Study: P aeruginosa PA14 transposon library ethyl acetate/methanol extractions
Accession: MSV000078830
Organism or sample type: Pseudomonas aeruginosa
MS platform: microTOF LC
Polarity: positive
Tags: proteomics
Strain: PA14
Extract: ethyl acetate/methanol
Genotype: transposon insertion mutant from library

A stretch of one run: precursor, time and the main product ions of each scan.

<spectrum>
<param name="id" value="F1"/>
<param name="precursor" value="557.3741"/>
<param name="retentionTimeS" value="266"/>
<masses>159.0659 270.1851 271.1867 272.2003 273.2006 284.2041 285.2015 286.1811 287.1820 288.1976</masses>
<heights>9 78 13 56 16 7 7 100 20 32</heights>
</spectrum>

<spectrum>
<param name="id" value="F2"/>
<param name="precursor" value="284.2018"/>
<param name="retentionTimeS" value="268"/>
<masses>146.0589 159.0689 175.0623 183.0670 184.0749 186.0567 188.0747 198.0917 202.0842 284.1994</masses>
<heights>23 64 68 19 36 77 24 48 21 100</heights>
</spectrum>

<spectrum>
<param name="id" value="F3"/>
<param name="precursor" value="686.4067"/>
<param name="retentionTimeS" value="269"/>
<masses>270.1844 271.1870 272.2016 273.2003 274.1829 296.2299 357.9023 437.1895 514.5541 559.1158</masses>
<heights>100 18 51 22 12 5 5 8 6 5</heights>
</spectrum>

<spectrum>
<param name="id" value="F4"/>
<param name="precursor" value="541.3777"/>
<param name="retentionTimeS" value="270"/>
<masses>270.1857 271.1885 272.2010 273.2044</masses>
<heights>100 23 64 7</heights>
</spectrum>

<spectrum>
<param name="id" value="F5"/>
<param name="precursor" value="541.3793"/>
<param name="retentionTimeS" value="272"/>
<masses>270.1855 271.1881 272.2018 273.2037</masses>
<heights>68 15 100 14</heights>
</spectrum>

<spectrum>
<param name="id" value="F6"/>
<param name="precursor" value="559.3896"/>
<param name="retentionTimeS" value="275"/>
<masses>270.1846 271.1928 272.2004 273.2091 288.1945 289.1964</masses>
<heights>44 10 100 23 72 15</heights>
</spectrum>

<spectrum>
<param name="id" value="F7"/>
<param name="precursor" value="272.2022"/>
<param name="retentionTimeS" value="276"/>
<masses>159.0674 160.0697 168.0821 172.0755 175.0608 184.0766 185.0822 186.0786 270.1867 272.2010</masses>
<heights>37 5 5 18 5 24 11 5 26 100</heights>
</spectrum>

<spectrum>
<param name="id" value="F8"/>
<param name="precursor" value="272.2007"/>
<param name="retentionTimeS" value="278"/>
<masses>159.0686 160.0705 172.0761 173.0796 175.0645 184.0771 185.0830 186.0634 270.1855 272.2007</masses>
<heights>35 7 18 5 5 18 14 10 34 100</heights>
</spectrum>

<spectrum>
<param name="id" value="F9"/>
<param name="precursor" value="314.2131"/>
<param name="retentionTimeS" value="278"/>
<masses>158.0613 159.0672 160.0714 162.0518 172.0744 175.0625 184.0758 188.0672 198.0906 314.2103</masses>
<heights>17 50 10 8 29 16 17 17 10 100</heights>
</spectrum>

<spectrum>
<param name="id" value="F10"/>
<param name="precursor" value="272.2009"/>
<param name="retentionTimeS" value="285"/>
<masses>158.0614 159.0688 172.0759 173.0786 175.0641 184.0771 185.0826 199.0951 270.1862 272.2021</masses>
<heights>8 32 24 6 9 31 27 6 35 100</heights>
</spectrum>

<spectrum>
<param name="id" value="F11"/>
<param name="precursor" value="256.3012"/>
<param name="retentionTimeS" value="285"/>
<masses>146.0628 159.0661 171.1029 175.0609 186.0564 188.0709 202.0813 230.1883 240.1383 256.3011</masses>
<heights>5 4 4 12 24 4 3 3 4 100</heights>
</spectrum>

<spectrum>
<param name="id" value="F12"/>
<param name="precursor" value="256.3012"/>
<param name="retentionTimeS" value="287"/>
<masses>131.0696 132.1665 146.0629 172.0747 175.0610 184.0628 186.0511 200.0658 202.0773 256.2986</masses>
<heights>4 3 6 4 13 3 11 3 3 100</heights>
</spectrum>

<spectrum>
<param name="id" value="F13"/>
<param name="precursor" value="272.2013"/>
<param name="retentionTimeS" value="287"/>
<masses>158.0628 159.0671 168.0789 172.0738 173.0814 175.0643 184.0760 185.0776 270.1863 272.2018</masses>
<heights>5 44 5 13 5 6 22 14 31 100</heights>
</spectrum>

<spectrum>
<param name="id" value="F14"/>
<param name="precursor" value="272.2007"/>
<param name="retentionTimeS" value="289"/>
<masses>159.0677 172.0748 173.0755 175.0665 184.0758 185.0839 186.0741 188.0793 270.1860 272.1997</masses>
<heights>36 15 12 4 12 12 6 6 34 100</heights>
</spectrum>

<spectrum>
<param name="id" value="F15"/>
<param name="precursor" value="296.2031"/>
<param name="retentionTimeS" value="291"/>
<masses>159.0667 172.0746 183.0681 184.0765 185.0814 197.0862 210.0915 211.0985 224.1086 296.2007</masses>
<heights>46 33 29 18 13 12 29 11 14 100</heights>
</spectrum>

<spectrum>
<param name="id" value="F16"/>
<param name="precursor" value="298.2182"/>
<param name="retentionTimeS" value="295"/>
<masses>145.0549 159.0675 172.0746 173.0810 184.0759 185.0822 186.0880 198.0888 296.2002 298.2155</masses>
<heights>3 38 13 3 18 16 6 7 8 100</heights>
</spectrum>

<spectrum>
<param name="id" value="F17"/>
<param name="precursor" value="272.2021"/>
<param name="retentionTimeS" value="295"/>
<masses>146.0604 159.0686 160.0731 172.0747 175.0596 184.0739 185.0806 188.0690 270.1851 272.1991</masses>
<heights>5 20 9 15 8 33 7 9 24 100</heights>
</spectrum>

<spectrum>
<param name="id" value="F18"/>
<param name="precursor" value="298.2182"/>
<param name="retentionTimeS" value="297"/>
<masses>159.0687 160.0735 168.0809 172.0744 184.0749 185.0816 186.0902 210.0908 296.2019 298.2163</masses>
<heights>30 5 3 18 19 17 10 5 10 100</heights>
</spectrum>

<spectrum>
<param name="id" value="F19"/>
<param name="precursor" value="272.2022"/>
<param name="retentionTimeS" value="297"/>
<masses>159.0723 160.0762 172.0762 175.0613 184.0750 185.0824 186.0604 198.0934 270.1874 272.2018</masses>
<heights>31 8 24 10 37 25 11 12 39 100</heights>
</spectrum>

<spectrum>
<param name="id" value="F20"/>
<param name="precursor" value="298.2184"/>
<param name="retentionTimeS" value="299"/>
<masses>159.0682 160.0715 168.0822 172.0757 173.0836 184.0751 185.0832 186.0895 198.0893 298.2180</masses>
<heights>29 3 4 15 2 22 16 5 5 100</heights>
</spectrum>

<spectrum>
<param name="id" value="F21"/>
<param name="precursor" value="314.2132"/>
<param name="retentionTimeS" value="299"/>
<masses>159.0661 162.0559 172.0747 174.0564 175.0624 184.0743 188.0714 198.0917 312.2284 314.2126</masses>
<heights>26 9 11 9 36 11 11 11 24 100</heights>
</spectrum>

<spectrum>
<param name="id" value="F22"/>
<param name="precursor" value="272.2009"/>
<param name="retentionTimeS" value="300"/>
<masses>123.9659 159.0688 172.0757 173.0797 175.0623 184.0750 185.0831 186.0881 270.1841 272.2009</masses>
<heights>5 33 8 5 12 19 27 12 48 100</heights>
</spectrum>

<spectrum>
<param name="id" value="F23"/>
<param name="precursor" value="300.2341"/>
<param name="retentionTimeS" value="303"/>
<masses>159.0679 160.0727 172.0757 173.0811 184.0752 185.0836 186.0905 198.0911 298.2173 300.2327</masses>
<heights>32 5 13 3 21 13 4 3 54 100</heights>
</spectrum>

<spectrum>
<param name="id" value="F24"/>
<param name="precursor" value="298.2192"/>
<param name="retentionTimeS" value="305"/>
<masses>159.0679 160.0761 168.0814 172.0758 173.0815 184.0757 185.0830 186.0900 198.0899 298.2173</masses>
<heights>29 2 4 13 2 30 27 8 4 100</heights>
</spectrum>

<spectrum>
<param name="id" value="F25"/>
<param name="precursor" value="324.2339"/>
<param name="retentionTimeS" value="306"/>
<masses>146.0295 159.0700 172.0718 184.0750 185.0844 187.0929 190.0304 198.0935 199.1003 324.2312</masses>
<heights>19 14 33 26 20 10 9 39 13 100</heights>
</spectrum>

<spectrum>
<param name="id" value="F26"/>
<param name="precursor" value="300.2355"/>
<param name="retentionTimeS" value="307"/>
<masses>159.0684 160.0717 168.0793 172.0755 173.0797 184.0755 185.0822 186.0884 298.2173 300.2334</masses>
<heights>23 3 1 12 4 9 7 3 26 100</heights>
</spectrum>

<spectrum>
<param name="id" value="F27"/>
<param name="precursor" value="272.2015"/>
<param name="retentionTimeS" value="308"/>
<masses>159.0666 168.0813 172.0822 173.0800 184.0747 185.0840 187.0880 230.1687 270.1869 272.2008</masses>
<heights>29 5 15 5 18 16 6 6 50 100</heights>
</spectrum>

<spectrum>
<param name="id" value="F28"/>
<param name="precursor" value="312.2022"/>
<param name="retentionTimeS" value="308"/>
<masses>146.0591 159.0706 174.0543 175.0632 186.0562 188.0687 189.0751 227.0884 245.1069 263.1144</masses>
<heights>33 17 25 100 18 71 28 22 21 24</heights>
</spectrum>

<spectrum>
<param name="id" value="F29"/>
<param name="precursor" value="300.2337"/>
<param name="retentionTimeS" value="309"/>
<masses>159.0672 160.0716 172.0742 173.0813 175.0623 184.0740 185.0826 186.0855 298.2154 300.2314</masses>
<heights>25 8 24 6 5 21 14 4 49 100</heights>
</spectrum>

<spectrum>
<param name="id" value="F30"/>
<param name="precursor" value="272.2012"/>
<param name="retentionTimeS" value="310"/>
<masses>159.0671 160.0767 172.0771 175.0647 184.0741 185.0846 186.0827 188.0791 270.1862 272.2003</masses>
<heights>45 8 16 12 15 16 6 6 32 100</heights>
</spectrum>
